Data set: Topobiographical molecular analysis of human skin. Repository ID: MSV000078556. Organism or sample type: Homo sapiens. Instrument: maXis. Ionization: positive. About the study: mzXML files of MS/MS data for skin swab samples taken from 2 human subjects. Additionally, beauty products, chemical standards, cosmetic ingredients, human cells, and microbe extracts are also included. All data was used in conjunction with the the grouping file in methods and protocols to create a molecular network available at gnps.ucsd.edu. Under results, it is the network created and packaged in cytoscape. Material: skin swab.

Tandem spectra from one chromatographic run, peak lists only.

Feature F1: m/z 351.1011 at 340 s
[349.2277, 100];
[133.0799, 88];
[215.1465, 72];
[340.1880, 65];
[109.0653, 60];
[223.1992, 57];
[310.1735, 57];
[331.2342, 57];
[135.1128, 55];
[137.0936, 55];
[149.1281, 55];
[105.0316, 52];
[160.9945, 52];
[259.1986, 52];
[149.0941, 50];
[201.1141, 50];
[213.0891, 50];
[251.1637, 48];
[269.1119, 48];
[310.8847, 48];
[333.2346, 48];
[349.1580, 45]

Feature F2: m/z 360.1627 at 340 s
[163.0734, 100];
[105.0328, 39];
[149.0586, 15];
[164.0776, 13];
[177.0857, 10];
[209.1063, 6];
[290.1159, 5];
[115.0524, 5];
[315.0244, 5];
[281.1426, 4];
[193.1229, 4];
[338.2253, 4];
[340.2210, 4];
[358.2845, 4];
[184.0481, 4];
[187.0651, 4];
[343.2163, 4];
[106.0339, 4];
[178.0908, 4];
[290.9089, 4];
[321.1053, 4]

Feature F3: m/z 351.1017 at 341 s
[255.1590, 100];
[295.2213, 97];
[331.2560, 95];
[349.1925, 87];
[151.1102, 84];
[281.1381, 84];
[342.1969, 76];
[288.2025, 74];
[165.1251, 71];
[189.1238, 68];
[242.1681, 68];
[211.1699, 66];
[283.1284, 66];
[330.1424, 66];
[315.1877, 63];
[330.0593, 63];
[99.0772, 61];
[163.0774, 61];
[202.1728, 61];
[238.0553, 58];
[295.0368, 58];
[175.1076, 55];
[109.0570, 53];
[195.0229, 53];
[259.2083, 53];
[267.0546, 53];
[284.1028, 53];
[331.2234, 53]

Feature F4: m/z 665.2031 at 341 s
[351.1178, 100];
[337.1019, 54];
[352.1226, 26];
[338.1064, 20];
[253.1369, 12];
[365.1344, 8];
[353.0709, 8];
[663.3494, 7];
[160.0776, 7];
[209.1552, 7];
[503.5848, 7];
[351.2408, 7];
[195.1090, 6];
[307.2114, 6];
[327.0898, 6];
[574.8322, 6];
[604.3651, 6];
[150.1008, 6];
[491.3065, 6];
[526.2154, 6];
[289.0739, 6];
[321.1232, 6];
[427.1230, 6];
[610.2101, 6];
[231.0583, 5];
[350.2057, 5];
[351.1774, 5];
[354.1270, 5]

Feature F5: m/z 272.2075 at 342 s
[183.1715, 100];
[109.0987, 81];
[90.0542, 61];
[184.1775, 27];
[95.0840, 24];
[254.2087, 21];
[123.1156, 19];
[255.1939, 10];
[262.1228, 10];
[141.1276, 9];
[247.0780, 8];
[89.9264, 7];
[121.1054, 7];
[187.1358, 7];
[236.1664, 7];
[270.1860, 7];
[110.1017, 7];
[211.0572, 7];
[141.0866, 6];
[96.0861, 6];
[124.1219, 6];
[169.0803, 6];
[165.1624, 6]

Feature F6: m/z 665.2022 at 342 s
[351.1185, 100];
[337.1028, 64];
[352.1206, 27];
[365.1362, 21];
[338.1081, 19];
[662.4341, 7];
[161.0980, 6];
[339.1071, 6];
[391.2076, 6];
[504.6694, 5];
[663.4647, 5];
[364.2627, 5];
[398.1580, 5];
[663.4074, 5];
[272.2153, 5];
[353.1213, 5];
[510.2858, 5];
[644.5480, 5];
[156.0881, 5];
[178.9936, 5];
[321.9359, 5];
[617.3472, 5];
[259.0898, 5];
[289.1854, 5];
[338.2765, 5];
[489.2725, 5];
[647.3878, 5];
[316.1829, 4]

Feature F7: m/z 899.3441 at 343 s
[316.1852, 100];
[209.1263, 55];
[143.0818, 47];
[818.3829, 43];
[179.0849, 40];
[587.3870, 39];
[337.2084, 38];
[625.2977, 38];
[539.2586, 36];
[895.4329, 36];
[105.0676, 31];
[518.2828, 31];
[91.0510, 30];
[278.1952, 28];
[369.1853, 28];
[659.3148, 28];
[257.0456, 27];
[614.3323, 27];
[897.4249, 27];
[277.2025, 26];
[481.7549, 26];
[624.2908, 26];
[171.1235, 25];
[185.0906, 25];
[632.3704, 25];
[677.8466, 25];
[819.3765, 25];
[168.0840, 25]

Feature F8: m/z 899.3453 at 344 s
[121.1006, 100];
[539.2560, 81];
[479.2450, 74];
[222.1332, 72];
[154.0752, 70];
[197.1315, 70];
[779.3584, 58];
[660.2952, 55];
[145.0968, 54];
[278.2087, 52];
[897.4234, 52];
[91.0536, 51];
[277.2007, 49];
[317.1898, 48];
[131.0783, 46];
[423.2527, 46];
[337.2097, 45];
[599.2889, 42];
[135.0804, 41];
[627.4235, 41];
[406.7009, 39];
[457.7721, 39];
[129.0690, 38];
[608.3023, 38];
[659.2930, 38];
[415.2273, 36];
[652.3088, 36];
[132.0817, 35]

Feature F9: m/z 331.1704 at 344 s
[149.0582, 100];
[105.0317, 18];
[150.0612, 10];
[292.2634, 5];
[313.1568, 5];
[106.0355, 4];
[272.2176, 4];
[165.1659, 4];
[187.1330, 4];
[237.2216, 4];
[261.2254, 4];
[311.0494, 4];
[107.0647, 4];
[204.1280, 4];
[224.1328, 3];
[329.1459, 3];
[328.1810, 3]

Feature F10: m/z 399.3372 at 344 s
[296.2926, 100];
[297.2995, 15];
[191.1469, 9];
[299.1626, 9];
[328.1847, 9];
[346.1959, 9];
[351.1437, 9];
[366.9160, 9];
[347.1909, 9];
[375.0841, 9];
[218.1958, 8];
[227.1221, 8];
[348.2289, 8];
[397.2808, 8];
[111.0760, 8];
[340.2209, 8];
[122.1007, 7];
[284.1562, 7];
[298.2898, 7];
[329.7378, 7];
[301.2087, 7];
[379.3200, 7];
[269.0825, 7];
[296.7260, 7];
[302.1999, 7];
[323.2177, 7];
[325.8754, 7];
[329.2037, 7]

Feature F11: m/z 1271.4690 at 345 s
[1091.4688, 100];
[1211.5123, 98];
[1151.4805, 72];
[1031.4436, 57];
[1092.4675, 48];
[1212.5100, 47];
[1032.4436, 42];
[1152.5001, 42];
[589.3107, 41];
[971.4182, 41];
[732.3616, 34];
[972.4128, 30];
[245.1317, 29];
[285.1592, 29];
[207.1129, 29];
[411.2281, 28];
[851.3770, 28];
[260.1885, 27];
[912.4025, 27];
[911.4100, 26];
[529.2907, 25];
[588.3623, 25];
[709.3472, 25];
[217.0993, 24];
[376.2285, 24];
[838.2892, 24];
[224.1447, 23];
[255.1335, 23]

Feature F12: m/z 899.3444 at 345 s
[337.2220, 100];
[599.2717, 90];
[277.1970, 88];
[819.3968, 88];
[897.4904, 76];
[895.4291, 73];
[458.2657, 68];
[545.7693, 68];
[584.2559, 68];
[609.3555, 68];
[192.0963, 66];
[600.2789, 63];
[168.0890, 61];
[205.0949, 61];
[211.1438, 61];
[397.2343, 61];
[660.3054, 61];
[212.1474, 59];
[536.1833, 59];
[608.3057, 59];
[807.7867, 59];
[817.3646, 59];
[137.0889, 56];
[145.0986, 56];
[233.0720, 56];
[375.2304, 56];
[539.2561, 56];
[542.0089, 56]

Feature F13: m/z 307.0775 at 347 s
[291.1931, 100];
[163.0737, 21];
[153.0890, 20];
[292.1985, 19];
[263.1995, 15];
[179.1048, 14];
[177.1243, 10];
[105.0284, 9];
[125.0949, 9];
[107.0832, 8];
[273.1791, 8];
[245.1921, 8];
[164.0771, 7];
[165.0900, 7];
[147.1149, 7];
[107.0441, 7];
[258.9394, 6];
[181.1279, 6];
[91.0517, 5];
[173.1189, 5];
[193.1215, 5];
[280.1288, 5];
[238.9918, 5];
[243.9192, 5];
[109.0964, 5];
[135.0804, 5];
[129.0535, 5];
[205.1702, 5]

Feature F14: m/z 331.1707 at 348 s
[149.0574, 100];
[105.0319, 28];
[150.0616, 13];
[278.2154, 8];
[177.1656, 5];
[277.2214, 5];
[271.1541, 5];
[284.7364, 5];
[289.1522, 5];
[169.0105, 5];
[257.1764, 5];
[322.1035, 5];
[131.0715, 5];
[106.0324, 4];
[133.0799, 4];
[266.9019, 4];
[149.0188, 4];
[183.1483, 4];
[199.0471, 4];
[237.2094, 4];
[284.1496, 4];
[311.2213, 4];
[329.1620, 3]

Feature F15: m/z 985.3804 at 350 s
[625.2882, 100];
[303.2110, 49];
[363.2349, 42];
[337.0990, 41];
[304.2052, 39];
[649.3423, 35];
[981.4919, 35];
[980.4772, 34];
[141.0513, 33];
[103.0545, 31];
[982.4969, 31];
[133.0960, 29];
[184.1156, 29];
[268.1638, 29];
[390.8921, 29];
[429.2789, 29];
[441.2704, 29];
[358.9850, 28];
[562.4160, 28];
[653.5795, 28];
[865.3912, 28];
[119.0814, 27];
[157.0930, 27];
[167.0828, 27];
[172.9883, 27];
[223.1389, 27];
[715.3046, 27];
[847.3750, 27]

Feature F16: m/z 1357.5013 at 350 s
[1297.5378, 100];
[1177.4951, 66];
[1238.5260, 48];
[1299.5560, 36];
[356.2066, 32];
[1298.5568, 32];
[1179.5115, 30];
[1058.4695, 29];
[1237.5216, 26];
[1117.4928, 24];
[322.2216, 23];
[795.3837, 23];
[1240.5240, 23];
[1119.4895, 22];
[135.0828, 21];
[1177.5986, 21];
[197.1360, 21];
[1353.6256, 21];
[1354.6489, 21];
[276.1436, 20];
[107.0833, 19];
[676.5953, 19];
[843.9292, 19];
[296.1718, 18];
[918.4529, 18];
[1178.5077, 18];
[1355.6270, 18];
[205.0989, 17]

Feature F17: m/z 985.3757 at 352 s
[180.0886, 100];
[982.4761, 98];
[685.3185, 89];
[195.1097, 76];
[303.2079, 69];
[505.2503, 67];
[686.3168, 64];
[478.2618, 62];
[692.6484, 62];
[745.3435, 62];
[154.0925, 60];
[747.3470, 60];
[844.6857, 60];
[219.1162, 58];
[220.1179, 58];
[133.0676, 56];
[423.2516, 56];
[424.2531, 56];
[981.4622, 56];
[130.0765, 53];
[390.1730, 53];
[797.4570, 53];
[138.0964, 51];
[157.0883, 51];
[171.1149, 51];
[215.1057, 51];
[237.1696, 51];
[238.1283, 51]

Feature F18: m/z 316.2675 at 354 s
[106.0849, 100];
[149.0577, 88];
[255.2317, 35];
[105.0311, 21];
[298.2775, 13];
[150.0587, 10];
[155.1084, 7];
[107.0910, 6];
[304.1488, 6];
[88.0770, 6];
[209.0573, 5];
[136.9655, 5];
[254.9811, 5];
[262.2418, 5];
[297.8333, 5];
[211.2029, 5];
[297.0309, 5];
[299.2726, 5];
[256.2365, 4];
[167.0670, 4]

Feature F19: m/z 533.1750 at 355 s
[362.1245, 100];
[503.1353, 33];
[105.0315, 19];
[363.1283, 17];
[163.0739, 11];
[504.1401, 7];
[106.0368, 5];
[381.0981, 5];
[531.3638, 4];
[164.0782, 4];
[178.9970, 4];
[399.1075, 3];
[359.0781, 3];
[505.1380, 3];
[364.1238, 3]

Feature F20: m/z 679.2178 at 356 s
[337.1020, 100];
[365.1333, 58];
[366.1367, 16];
[338.1059, 12];
[339.1101, 4]

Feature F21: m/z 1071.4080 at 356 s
[119.0834, 100];
[329.2271, 92];
[771.3370, 82];
[389.2450, 79];
[1067.5092, 60];
[449.2698, 58];
[105.0662, 55];
[390.2483, 55];
[591.3038, 55];
[951.3903, 53];
[450.2706, 50];
[117.0699, 42];
[128.9044, 42];
[183.1185, 42];
[891.4604, 42];
[107.0913, 40];
[220.1265, 40];
[952.4131, 40];
[213.1272, 39];
[251.1823, 39];
[292.1782, 39];
[891.3920, 39];
[96.0841, 37];
[155.0839, 37];
[225.1607, 37];
[237.1602, 37];
[489.1093, 37];
[892.3979, 37]

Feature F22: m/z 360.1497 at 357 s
[163.0741, 100];
[105.0310, 27];
[164.0786, 16];
[106.0368, 6];
[119.0812, 4];
[101.0619, 4];
[178.1008, 3]

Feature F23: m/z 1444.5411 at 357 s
[1383.6051, 100];
[1263.5555, 96];
[1385.6200, 91];
[1384.5797, 87];
[1265.5673, 67];
[1323.5575, 65];
[1324.5778, 63];
[1264.5344, 50];
[144.0872, 46];
[247.1059, 46];
[589.0276, 46];
[738.4049, 46];
[1204.9813, 46];
[270.1596, 44];
[1325.5720, 44];
[131.0850, 43];
[213.1069, 43];
[107.9655, 41];
[741.1303, 41];
[1014.4083, 41];
[1216.7632, 41];
[921.0985, 39];
[297.1609, 37];
[473.3130, 37];
[635.1730, 37];
[702.3878, 37];
[97.0982, 35];
[263.1762, 35]

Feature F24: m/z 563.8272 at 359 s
[561.3821, 100];
[561.8849, 35];
[552.8603, 27];
[555.8497, 26];
[149.0559, 19];
[234.1946, 16];
[277.2102, 16];
[147.0739, 15];
[233.1849, 15];
[341.1002, 14];
[304.7004, 12];
[177.1069, 11];
[169.0518, 11];
[231.1338, 11];
[438.1558, 10];
[533.8151, 10];
[193.0831, 10];
[212.1214, 10];
[243.1498, 10];
[139.1052, 10];
[149.0941, 10];
[199.1396, 10];
[261.1098, 10];
[289.1786, 10];
[472.3234, 10];
[499.2617, 10];
[559.8206, 10];
[127.0758, 9]

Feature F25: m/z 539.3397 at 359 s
[530.8478, 100];
[537.3276, 57];
[531.8554, 47];
[475.2984, 39];
[531.3425, 39];
[141.0889, 38];
[521.3030, 36];
[251.1163, 32];
[243.1529, 30];
[392.7415, 29];
[133.0867, 28];
[177.1115, 28];
[518.9975, 28];
[147.0763, 27];
[161.1333, 27];
[233.1898, 27];
[508.9975, 27];
[509.9987, 27];
[537.7867, 27];
[173.1268, 26];
[363.2463, 26];
[451.1476, 26];
[532.3404, 26];
[93.0680, 25];
[263.0764, 25];
[503.7407, 25];
[507.4960, 25];
[510.4915, 25]

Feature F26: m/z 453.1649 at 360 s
[378.2135, 100];
[121.0638, 85];
[147.0811, 66];
[165.0858, 62];
[345.2377, 57];
[304.1871, 55];
[439.3011, 55];
[188.0998, 53];
[243.1498, 53];
[133.0866, 51];
[248.1229, 51];
[451.3759, 51];
[199.1256, 49];
[317.1558, 49];
[371.2130, 49];
[387.2370, 49];
[152.0681, 47];
[155.0983, 47];
[199.0864, 47];
[240.9753, 47];
[323.2250, 47];
[387.7335, 47];
[445.2761, 47];
[168.0736, 45];
[189.1101, 45];
[190.0929, 45];
[233.1816, 45];
[310.0370, 45]

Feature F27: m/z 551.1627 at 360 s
[149.0576, 100];
[193.0840, 52];
[105.0330, 39];
[150.0624, 19];
[341.1010, 17];
[163.0766, 13];
[385.1272, 7];
[351.1513, 6];
[241.1543, 6];
[515.0982, 6];
[432.2084, 5];
[549.3751, 5];
[190.9518, 5];
[106.0392, 5];
[385.2325, 5];
[519.3938, 5];
[245.1100, 5];
[321.1409, 5];
[540.4966, 5];
[131.0806, 4];
[151.0658, 4];
[221.1515, 4];
[257.2243, 4];
[245.1349, 4];
[247.9288, 4];
[307.2009, 4];
[319.9342, 4];
[339.1071, 4]

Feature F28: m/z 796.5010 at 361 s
[233.1857, 100];
[779.5330, 67];
[780.5104, 48];
[794.5182, 42];
[103.0564, 38];
[231.1810, 35];
[278.2155, 35];
[579.2881, 34];
[588.2806, 33];
[569.3207, 32];
[142.0779, 30];
[234.1968, 30];
[275.2092, 30];
[277.2149, 30];
[395.2634, 30];
[154.9674, 29];
[367.0799, 29];
[643.7961, 29];
[690.8914, 29];
[177.1080, 28];
[193.0980, 28];
[259.0802, 28];
[287.0762, 28];
[267.0546, 27];
[322.8927, 27];
[353.2819, 27];
[367.1599, 27];
[759.3850, 27]

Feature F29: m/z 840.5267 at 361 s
[823.5430, 100];
[570.2604, 93];
[366.1434, 88];
[635.2990, 71];
[121.0960, 68];
[161.1232, 63];
[91.0517, 59];
[293.1888, 59];
[562.0858, 59];
[107.0831, 56];
[237.1482, 56];
[338.0974, 56];
[165.0408, 54];
[182.1300, 54];
[199.0943, 54];
[243.1232, 54];
[277.2090, 54];
[477.2622, 54];
[551.0447, 54];
[592.1060, 54];
[652.7256, 54];
[133.0836, 51];
[297.1819, 51];
[495.0815, 51];
[119.0839, 49];
[176.0955, 49];
[339.2060, 49];
[496.8526, 49]

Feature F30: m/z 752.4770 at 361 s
[735.4844, 100];
[233.1858, 95];
[365.1303, 64];
[407.2345, 64];
[133.0842, 60];
[366.1312, 55];
[737.4896, 52];
[424.7093, 50];
[178.1169, 48];
[736.4968, 48];
[454.7360, 47];
[121.0668, 45];
[587.8901, 44];
[148.0835, 42];
[215.0882, 42];
[686.2534, 40];
[710.8287, 40];
[109.0608, 39];
[255.1908, 37];
[522.7113, 37];
[562.8921, 37];
[177.1237, 35];
[217.1693, 35];
[219.1226, 35];
[339.2170, 35];
[105.0317, 34];
[147.0818, 34];
[185.0718, 34]
